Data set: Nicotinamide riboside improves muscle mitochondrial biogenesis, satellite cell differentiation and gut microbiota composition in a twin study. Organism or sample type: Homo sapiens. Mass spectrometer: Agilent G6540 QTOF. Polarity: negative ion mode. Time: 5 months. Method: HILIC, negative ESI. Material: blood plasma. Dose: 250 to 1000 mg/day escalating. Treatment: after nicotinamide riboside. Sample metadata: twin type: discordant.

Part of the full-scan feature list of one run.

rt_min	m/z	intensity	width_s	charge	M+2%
4.03	386.992	8.9e2	7	-	-
4.03	777.004	8.8e2	15	-	-
4.03	789.005	8.8e2	25	1	82
4.03	446.996	8.1e2	10	-	-
4.03	685.008	7.7e2	5	-	-
4.03	801.002	7.7e2	9	-	-
4.04	368.989	1.1e3	19	-	-
4.04	527.001	1.0e3	4	-	-
4.04	536.999	1.0e3	28	-	-
4.04	628.994	1.0e3	15	-	-
4.04	561.000	9.8e2	27	-	-
4.04	296.999	9.5e2	34	-	-
4.04	474.998	9.4e2	4	-	-
4.04	735.006	8.7e2	10	-	-
4.04	683.010	8.3e2	6	-	-
4.04	709.003	8.1e2	18	-	-
4.05	542.994	1.0e3	10	-	-
4.05	594.993	1.0e3	18	-	-
4.05	492.998	9.4e2	45	-	-
4.05	739.001	9.3e2	21	-	-
4.05	562.993	9.1e2	7	-	-
4.05	496.991	8.9e2	12	-	-
4.05	713.004	8.8e2	15	-	-
4.05	608.997	8.8e2	17	-	-
4.05	340.995	8.4e2	8	-	-
4.05	729.003	8.2e2	29	-	-
4.05	370.998	7.9e2	7	-	-
4.06	226.995	1.1e3	26	-	-
4.06	638.995	9.7e2	18	-	-
4.06	538.997	9.6e2	10	-	-
4.06	694.998	9.4e2	9	-	-
4.06	388.994	8.7e2	10	-	-
4.06	711.002	8.5e2	22	-	-
4.06	749.005	8.1e2	12	-	-
4.06	631.006	7.7e2	4	-	-
4.06	380.999	7.7e2	5	-	-
4.07	534.997	1.0e3	9	-	-
4.07	430.993	9.5e2	27	-	-
4.07	597.001	9.4e2	28	-	-
4.07	629.004	9.3e2	6	-	-
4.07	316.992	8.9e2	14	-	-
4.07	672.994	8.7e2	6	-	-
4.07	755.001	8.5e2	32	-	-
4.07	568.999	8.2e2	17	-	-
4.08	513.002	1.1e3	20	-	-
4.08	681.000	1.1e3	24	-	-
4.08	476.999	9.2e2	6	-	-
4.08	739.009	8.8e2	7	-	-
4.08	516.992	8.6e2	4	-	-
4.08	354.990	8.6e2	21	-	-
4.08	671.001	8.3e2	17	-	-
4.08	885.008	7.8e2	9	-	-
4.08	696.996	7.7e2	4	-	-
4.08	364.996	7.6e2	13	-	-
4.09	422.998	1.1e3	30	-	-
4.09	372.998	9.8e2	10	-	-
4.09	454.994	9.3e2	9	-	-
4.09	259.001	9.3e2	35	-	-
4.09	727.002	9.3e2	20	-	-
4.09	685.000	9.0e2	12	-	-
4.09	556.998	8.8e2	15	-	-
4.10	432.995	1.1e3	4	-	-
4.10	478.995	1.0e3	32	-	-
4.10	384.989	9.7e2	10	-	-
4.10	498.999	9.6e2	26	-	-
4.10	424.990	8.8e2	6	-	-
4.10	312.991	8.3e2	9	-	-
4.11	508.993	1.1e3	48	-	-
4.11	262.994	9.7e2	49	-	-
4.11	604.998	9.3e2	55	-	-
4.11	564.999	9.3e2	18	-	-
4.11	242.990	9.0e2	9	-	-
4.11	693.006	8.6e2	40	-	-
4.11	438.992	8.4e2	15	-	-
4.11	779.002	8.3e2	46	-	-
4.11	701.001	8.1e2	21	-	-
4.11	707.005	8.0e2	10	-	-
4.11	783.005	7.8e2	26	-	-
4.12	404.991	9.9e2	16	-	-
4.12	348.996	8.6e2	7	-	-
4.12	654.994	8.0e2	12	-	-
4.13	450.994	1.1e3	19	-	-
4.13	341.004	1.1e3	4	-	-
4.13	352.995	9.1e2	7	-	-
4.13	677.004	8.9e2	8	-	-
4.13	689.000	8.8e2	16	1	82
4.13	306.996	8.7e2	5	-	-
4.13	769.009	8.5e2	10	-	-
4.13	921.005	7.6e2	28	-	-
4.14	632.999	1.1e3	15	-	-
4.14	488.999	1.1e3	5	-	-
4.14	434.996	1.1e3	29	-	-
4.14	709.004	9.0e2	15	-	-
4.14	797.002	8.4e2	13	-	-
4.14	747.012	8.2e2	11	-	-
4.15	334.994	1.0e3	39	-	-
4.15	653.000	8.7e2	4	-	-
4.15	610.998	7.8e2	10	-	-
4.16	584.999	1.1e3	28	-	-
4.16	338.991	1.0e3	19	-	-
